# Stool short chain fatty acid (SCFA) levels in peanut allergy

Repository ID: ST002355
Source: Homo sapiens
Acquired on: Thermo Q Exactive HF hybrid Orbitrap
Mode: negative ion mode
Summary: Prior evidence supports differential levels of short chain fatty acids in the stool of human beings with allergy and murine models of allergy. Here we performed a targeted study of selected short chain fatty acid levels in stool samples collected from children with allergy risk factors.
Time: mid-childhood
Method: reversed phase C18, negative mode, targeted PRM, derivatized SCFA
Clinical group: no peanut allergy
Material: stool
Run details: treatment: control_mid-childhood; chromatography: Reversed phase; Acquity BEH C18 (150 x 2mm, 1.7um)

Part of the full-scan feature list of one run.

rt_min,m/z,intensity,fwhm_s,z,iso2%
9.36,249.9636,2.0e4,14,-,-
9.36,273.0842,1.3e4,4,-,-
9.36,277.8767,1.2e4,11,-,-
9.36,370.8867,1.2e4,12,-,-
9.36,323.9094,1.2e4,11,-,-
9.36,383.1115,1.0e4,2,-,-
9.36,353.1430,1.0e4,5,-,-
9.36,199.9357,1.0e4,12,-,-
9.36,279.9547,9.2e3,10,-,-
9.36,399.9200,8.7e3,10,-,-
9.36,261.8924,8.5e3,10,-,-
9.36,248.9093,6.8e3,10,-,-
9.36,449.0145,6.4e3,3,-,-
9.36,257.1394,5.8e3,7,-,-
9.36,237.8974,5.4e3,3,-,-
9.36,227.1285,5.4e3,2,-,-
9.36,215.8681,2.8e4,13,-,-
9.36,315.1239,2.5e4,3,1,-
9.36,332.9949,2.5e4,3,-,-
9.36,238.1079,9.7e3,3,-,-
9.36,339.9087,9.2e3,11,-,-
9.36,359.8713,9.1e3,11,-,-
9.36,199.9208,8.5e3,12,-,-
9.36,361.2024,8.3e3,3,-,-
9.36,218.9700,8.2e3,11,-,-
9.36,386.8626,6.3e3,9,-,-
9.36,411.8939,5.7e3,7,-,-
9.36,168.9482,5.6e3,9,-,-
9.37,199.8991,1.0e4,10,-,-
9.37,274.9604,7.4e3,10,-,-
9.37,391.8970,7.3e3,10,-,-
9.37,188.9325,5.9e3,4,-,-
9.37,201.1127,1.0e4,11,-,-
9.37,235.8607,8.6e3,5,-,-
9.37,152.0343,7.6e3,10,-,-
9.37,170.8324,6.5e3,10,-,-
9.38,273.1709,1.5e4,3,-,-
9.38,330.8993,1.4e4,11,-,-
9.38,327.1916,1.0e4,3,-,-
9.38,358.8612,6.2e3,3,-,-
9.38,321.9426,5.7e3,1,-,-
9.38,226.9005,5.3e3,4,-,-
9.38,349.9376,2.5e4,13,-,-
9.38,217.8652,1.9e4,12,-,-
9.38,163.8965,1.8e4,11,-,-
9.38,209.8333,1.2e4,11,-,-
9.38,273.9184,9.6e3,11,-,-
9.38,394.1753,7.4e3,10,-,-
9.38,249.9047,6.9e3,10,-,-
9.39,271.1553,1.2e4,4,-,-
9.39,339.1636,8.4e3,11,-,-
9.39,156.9244,8.1e3,11,-,-
9.39,344.1620,7.6e3,8,-,-
9.39,171.8311,6.2e3,3,-,-
9.39,160.8918,6.1e3,7,-,-
9.39,263.8894,5.7e3,9,-,-
9.39,241.8919,1.6e4,12,-,-
9.39,426.1172,7.7e3,3,-,-
9.39,329.1430,7.2e3,11,-,-
9.39,368.1657,6.9e3,2,-,-
9.39,294.8852,5.4e3,9,-,-
9.40,217.9278,1.8e4,3,-,-
9.40,255.1238,5.5e3,4,-,-
9.40,327.1273,2.1e4,8,-,-
9.40,342.1463,5.3e3,3,-,-
9.40,215.9298,1.6e4,3,-,-
9.40,274.8857,5.5e3,3,-,-
9.41,169.8328,1.5e4,10,-,-
9.41,321.1571,1.8e4,3,-,-
9.41,433.8712,1.2e4,13,-,-
9.41,257.8191,9.6e3,10,-,-
9.41,318.8750,8.6e3,10,-,-
9.41,153.9323,5.5e3,4,-,-
9.42,266.9239,1.7e4,11,-,-
9.42,265.9106,1.4e4,12,-,-
9.42,245.0927,7.8e3,4,-,-
9.42,225.9154,6.3e3,11,-,-
9.42,315.8333,5.5e3,4,-,-
9.42,332.0771,1.4e4,3,-,-
9.42,199.0970,6.2e3,9,-,-
9.42,201.0763,5.6e3,10,-,-
9.42,369.8611,5.6e3,8,-,-
9.42,430.9285,5.5e3,5,-,-
9.43,425.1620,1.8e4,4,-,-
9.43,174.9142,1.3e4,3,-,-
9.43,293.8849,1.2e4,11,-,-
9.43,235.8615,9.4e3,4,-,-
9.43,325.9012,7.6e3,11,-,-
9.43,352.8538,2.3e4,13,-,-
9.43,445.0729,2.0e4,2,-,-
9.43,312.1359,1.3e4,9,-,-
9.43,449.0159,8.1e3,2,-,-
9.43,428.9784,7.2e3,2,-,-
9.43,435.0440,6.9e3,1,-,-
9.43,476.0025,6.6e3,1,-,-
9.43,467.0548,6.5e3,1,-,-
9.43,356.8308,5.4e3,4,-,-
9.44,255.9218,1.1e4,11,-,-
9.44,167.8359,1.7e4,9,-,-
9.44,255.8220,9.8e3,10,-,-
9.44,363.8696,6.6e3,10,-,-
9.45,297.9008,1.1e4,11,-,-
9.45,325.9065,8.1e3,11,-,-
9.45,284.9247,7.6e3,10,-,-
9.45,340.2034,1.2e4,12,-,-
9.45,171.8310,6.1e3,2,-,-
9.45,243.1237,5.7e3,6,-,-
9.46,165.8936,7.5e3,10,-,-
9.46,205.8392,2.8e4,11,-,-
9.46,265.8510,1.3e4,11,-,-
9.46,337.2022,9.8e3,3,-,-
9.46,320.9038,8.6e3,11,-,-
9.46,379.1200,8.4e3,11,-,-
9.46,389.8918,6.0e3,7,-,-
9.46,309.8702,5.4e3,5,-,-
9.47,247.9235,1.3e4,11,-,-
9.47,265.8900,1.2e4,11,-,-
9.47,209.9349,9.1e3,11,-,-
9.47,417.1168,6.0e3,2,-,-
9.47,215.0921,6.0e3,6,-,-
9.47,218.9340,5.3e3,6,-,-
9.47,207.8363,2.7e4,11,-,-
9.47,383.2078,1.5e4,3,-,-
9.47,309.8797,8.7e3,10,-,-
9.47,309.8565,8.6e3,10,-,-
9.48,234.9116,2.5e4,14,-,-
9.48,261.8510,2.0e4,13,-,-
9.48,396.9897,1.9e4,3,-,-
9.48,398.9875,1.5e4,2,-,-
9.48,201.9056,1.4e4,12,-,-
9.48,248.9185,1.3e4,12,-,-
9.48,490.0968,1.2e4,2,-,-
9.48,324.1760,1.1e4,3,-,-
9.48,338.0727,1.0e4,2,-,-
9.48,221.9025,7.5e3,9,-,-
9.48,366.1440,6.3e3,2,-,-
9.49,336.0759,3.2e4,3,-,-
9.49,495.0887,1.2e4,3,-,-
9.49,459.1275,1.1e4,4,-,-
9.49,436.0741,1.1e4,2,-,-
9.49,301.0964,9.4e3,2,-,-
9.49,327.9740,9.1e3,11,-,-
9.49,345.1708,8.1e3,2,-,-
9.49,388.8915,7.8e3,11,-,-
9.49,185.0061,6.7e3,10,-,-
9.49,463.0779,1.0e4,2,-,-
9.49,415.1378,9.4e3,2,-,-
9.49,445.0216,7.3e3,2,-,-
9.49,204.9562,5.7e3,9,-,-
9.49,373.1497,5.7e3,8,-,-
9.50,355.1222,2.4e4,4,-,-
9.50,165.0184,1.2e4,14,-,-
9.50,181.9167,1.1e4,12,-,-
9.50,397.9978,7.3e3,2,-,-
9.50,369.9058,7.1e3,10,-,-
9.50,222.8856,7.0e3,10,-,-
9.50,437.8488,5.3e3,10,-,-
9.50,442.8942,1.7e4,12,-,-
9.50,475.1777,1.3e4,3,-,-
9.50,294.9149,9.1e3,11,-,-
9.50,403.8785,7.9e3,10,-,-
9.50,337.0792,7.4e3,3,-,-
9.50,379.1626,6.7e3,1,-,-
9.50,322.8931,6.3e3,10,-,-
9.50,372.1569,2.0e4,6,-,-
9.50,291.8838,1.3e4,5,-,-
9.50,288.9366,1.1e4,12,-,-
9.50,227.1286,9.4e3,4,-,-
9.51,343.9061,1.5e4,13,-,-
9.51,180.9292,8.5e3,8,-,-
9.52,185.9154,2.2e4,14,-,-
9.52,173.1175,2.1e4,4,-,-
9.52,442.0043,2.1e4,2,-,-
9.52,218.9820,1.5e4,8,-,-
9.52,356.1620,1.4e4,1,-,-
9.52,154.9953,1.2e4,4,-,-
9.53,303.1162,2.7e4,5,-,-
9.53,425.1621,2.2e4,2,-,-
9.53,199.0583,1.3e4,2,-,-
9.54,162.8925,2.0e4,5,-,-
9.54,339.0480,2.0e4,3,-,-
9.54,228.9634,1.9e4,7,-,-
9.54,371.2018,1.9e4,2,-,-
9.54,196.1165,2.9e4,3,-,-
9.54,347.0501,2.5e4,4,-,-
9.54,277.0142,2.5e4,2,-,-
9.54,152.0455,2.4e4,4,-,-
9.54,348.0406,2.1e4,4,-,-
9.54,196.9464,2.0e4,13,-,-
9.54,440.8892,2.0e4,11,-,-
9.54,239.6320,1.9e4,5,-,-
9.54,401.9258,1.8e4,4,-,-
9.54,450.0375,1.6e4,5,-,-
9.55,278.0937,2.8e4,4,-,-
9.55,213.0148,2.8e4,4,-,-
9.55,327.1391,2.1e4,4,-,-
9.55,414.0300,1.7e4,4,-,-
9.56,409.0357,3.3e4,3,-,-
9.56,375.0981,3.0e4,4,-,-
9.56,208.9340,1.9e4,15,-,-
9.56,198.9220,1.9e4,4,-,-
9.56,365.9847,2.8e4,5,-,-
9.56,225.1434,2.1e4,3,-,-
9.57,226.1102,2.5e4,2,-,-
9.58,200.9326,1.6e4,2,-,-
9.58,246.1638,2.8e4,8,-,-
9.58,173.1175,2.1e4,5,-,-
9.58,215.1283,1.8e4,1,-,-
9.59,302.1080,3.2e4,2,-,-
9.59,213.0149,1.8e4,9,-,-
9.59,174.9134,1.3e4,2,-,-
9.60,329.2334,2.7e4,3,-,-
9.60,379.1199,1.9e4,3,-,-
9.60,227.0381,8.2e3,16,-,-
9.60,288.9534,7.5e3,10,-,-
9.60,369.8611,6.0e3,6,-,-
9.60,166.0137,5.6e3,6,-,-
9.60,225.1493,1.7e4,8,-,-
9.60,314.1514,1.0e4,6,-,-
9.60,304.1045,1.0e4,2,-,-
9.60,160.9146,7.3e3,38,-,-
9.60,356.9242,6.7e3,5,-,-
9.60,230.7661,7.9e3,6,-,-
9.60,379.9221,6.8e3,10,-,-
9.60,222.9108,5.3e3,9,-,-
9.61,329.1265,2.6e4,3,-,-
9.61,162.0188,9.9e3,8,-,-
9.61,257.1030,9.6e3,23,-,-
9.61,181.0159,8.2e3,10,-,-
9.61,305.9178,7.3e3,47,-,-
9.61,323.9005,7.2e3,13,-,-
9.61,327.8593,6.3e3,2,-,-
9.61,218.9340,6.2e3,2,-,-
9.61,288.9005,5.7e3,5,-,-
9.61,188.9069,9.8e3,29,-,-
9.62,242.1759,8.7e3,9,-,-
9.62,287.9057,6.4e3,19,-,-
9.62,168.0294,6.4e3,18,-,-
9.62,322.9044,6.1e3,16,-,-
9.62,171.1019,5.7e3,9,-,-
9.62,214.1072,5.5e3,21,-,-
9.62,297.2454,5.5e3,3,-,-
9.62,339.1273,7.4e3,18,-,-
9.62,253.1445,7.0e3,10,-,-
9.63,355.1222,2.2e4,7,-,-
9.63,170.9409,8.6e3,18,-,-
9.63,197.1542,9.1e3,10,-,-
9.63,248.8998,7.4e3,30,-,-
9.63,379.2340,6.7e3,3,-,-
9.63,249.9048,6.4e3,9,-,-
9.63,254.9056,5.9e3,8,-,-
9.63,308.1564,8.5e3,6,-,-
9.63,287.1291,5.5e3,2,-,-
9.64,438.8742,7.8e3,23,-,-
9.64,159.1018,7.6e3,72,-,-
9.64,323.1501,6.7e3,3,-,-
9.64,187.1333,6.3e3,5,-,-
9.64,309.1322,6.2e3,4,-,-
9.64,382.8615,5.6e3,2,-,-
9.65,171.9799,1.2e4,3,-,-
9.65,180.9295,7.8e3,6,-,-
9.65,468.8968,5.6e3,3,-,-
9.65,210.9367,5.5e3,1,-,-
9.65,385.8802,5.4e3,6,-,-
9.66,437.8487,6.7e3,18,-,-
9.66,286.9700,5.9e3,18,-,-
9.66,185.0424,5.6e3,4,-,-
9.66,261.0993,1.1e4,3,-,-
9.67,345.1556,1.0e4,5,-,-
9.67,307.1050,8.8e3,3,-,-
9.67,254.9209,6.5e3,3,-,-
9.67,336.1569,5.9e3,2,-,-
9.67,154.0136,5.6e3,5,-,-
9.68,274.9604,7.7e3,59,-,-
9.68,239.0557,7.7e3,5,-,-
9.68,234.1579,5.7e3,5,-,-
9.68,390.9017,5.4e3,6,-,-
9.68,190.8878,5.4e3,8,-,-
9.68,218.9340,5.7e3,2,-,-
9.69,174.9963,1.3e4,5,-,-
9.69,190.0140,7.1e3,3,-,-
9.69,171.8310,6.4e3,7,-,-
9.69,163.9405,6.1e3,22,-,-
9.69,225.9154,5.4e3,6,-,-
9.69,297.2442,1.0e4,5,-,-
9.69,463.8962,6.1e3,6,-,-
9.70,237.0767,8.6e3,3,-,-
9.70,423.1464,6.0e3,7,-,-
9.71,181.0862,1.3e4,10,-,-
9.71,356.1622,1.0e4,9,-,-
9.71,346.0795,7.0e3,2,-,-
9.71,213.0223,6.7e3,18,-,-
9.72,423.0927,1.3e4,3,-,-
9.72,347.0732,1.2e4,3,-,-
9.72,381.0883,5.6e3,3,-,-
9.73,318.0924,3.2e4,3,1,-
9.73,440.1327,3.1e4,3,1,-
9.73,377.0870,2.5e4,3,1,-
9.73,310.0970,7.1e3,3,-,-
9.73,315.0737,1.6e4,3,-,-
9.73,476.1095,1.4e4,3,-,-
9.73,325.1661,8.8e3,13,-,-
9.73,180.9293,7.3e3,5,-,-
9.73,243.1236,6.0e3,13,-,-
9.73,230.9087,5.6e3,3,-,-
9.73,411.8940,5.3e3,2,-,-
9.74,299.1601,2.1e4,7,-,-
9.74,185.0061,7.2e3,47,-,-
9.74,402.1470,1.2e4,2,-,-
9.75,297.2430,1.3e4,2,-,-
9.75,258.0653,1.0e4,3,-,-
9.75,310.1566,5.6e3,6,-,-
9.75,228.9939,5.6e3,2,-,-
9.75,185.0425,5.3e3,3,-,-
9.76,339.9086,8.5e3,45,-,-
9.76,218.9340,5.3e3,14,-,-
9.76,431.2290,9.1e3,2,-,-
9.76,171.8312,8.7e3,4,-,-
9.77,429.1530,9.1e3,3,-,-
9.77,180.9292,7.2e3,6,-,-
9.78,385.9393,5.5e3,2,-,-
9.78,411.1463,8.5e3,5,-,-
9.78,383.1433,5.3e3,5,-,-
9.79,297.0617,1.3e4,10,-,-
9.79,174.9141,1.3e4,9,-,-
9.79,227.1286,1.1e4,10,-,-
9.79,297.1170,8.0e3,5,-,-
9.79,274.8858,5.5e3,2,-,-
9.79,366.8750,5.3e3,28,-,-
9.80,207.0506,5.3e3,7,-,-
9.80,360.1730,1.3e4,2,-,-
9.80,285.1709,7.7e3,5,-,-
9.80,166.9259,6.9e3,4,-,-
9.80,379.1201,6.6e3,5,-,-
9.80,193.9261,5.8e3,19,-,-
9.80,367.9067,5.4e3,5,-,-
9.81,239.1285,7.5e3,11,-,-
9.81,285.0478,7.7e3,2,-,-
9.81,237.8974,5.5e3,3,-,-
9.81,322.8932,5.4e3,3,-,-
9.82,299.1600,2.2e4,5,-,-
9.82,356.9243,7.0e3,8,-,-
9.82,463.1390,6.1e3,4,-,-
9.82,430.9286,5.9e3,29,-,-
9.82,266.9101,5.4e3,10,-,-
9.83,471.2425,2.4e4,3,1,-
9.83,282.9365,7.8e3,45,-,-
9.83,267.8870,5.6e3,4,-,-
9.83,341.1607,5.3e3,6,-,-
9.83,355.1414,9.4e3,3,-,-
9.83,383.1432,6.7e3,3,-,-
9.84,282.0919,1.1e4,3,-,-
9.84,235.8614,9.6e3,15,-,-
9.84,369.9058,6.8e3,31,-,-
9.84,387.1147,6.0e3,13,-,-
9.84,388.8787,5.9e3,14,-,-
9.84,297.0479,1.1e4,2,-,-
9.84,187.8729,5.8e3,3,-,-
9.85,383.2079,7.4e3,4,-,-
9.85,283.1011,6.3e3,6,-,-
9.85,488.8289,5.8e3,8,-,-
9.85,297.2455,1.4e4,4,-,-
9.85,234.0520,8.9e3,3,-,-
9.86,174.9964,1.2e4,7,-,-
9.86,284.9248,8.2e3,36,-,-
9.87,353.2008,1.1e4,29,-,-
9.87,254.1761,7.3e3,3,-,-
9.87,444.8914,6.9e3,5,-,-
9.87,278.1339,6.8e3,3,-,-
9.87,324.1395,8.8e3,2,-,-
9.87,156.8945,7.3e3,27,-,-
9.87,310.1565,5.4e3,3,-,-
9.88,180.9293,8.0e3,7,-,-
9.88,254.9057,5.9e3,20,-,-
9.88,174.9141,1.3e4,4,-,-
9.88,275.1150,1.0e4,2,-,-
9.88,235.8616,9.3e3,8,-,-
9.89,299.1600,2.3e4,4,-,-
9.89,370.9745,1.2e4,4,-,-
9.89,321.1206,1.1e4,2,-,-
9.89,230.7661,8.3e3,6,-,-
9.89,234.7612,6.2e3,4,-,-
9.89,358.8611,5.6e3,14,-,-
9.90,367.9877,2.9e4,3,-,-
9.90,395.1511,2.5e4,6,-,-
9.90,369.9856,1.7e4,3,-,-
9.90,372.0137,1.1e4,2,-,-
9.90,232.7637,1.1e4,5,-,-
9.90,406.0636,9.3e3,3,-,-
9.90,242.8745,8.8e3,11,-,-
9.90,384.0817,8.4e3,3,-,-
9.90,404.9822,7.7e3,3,-,-
9.90,180.8122,6.8e3,4,-,-
9.90,468.8970,6.5e3,19,-,-
9.90,463.1389,6.3e3,2,-,-
9.90,361.9852,6.0e3,3,-,-
9.90,394.9535,5.8e3,3,-,-
9.90,316.0939,1.7e4,3,-,-
9.90,415.0112,1.2e4,3,-,-
9.90,329.1597,1.2e4,7,-,-
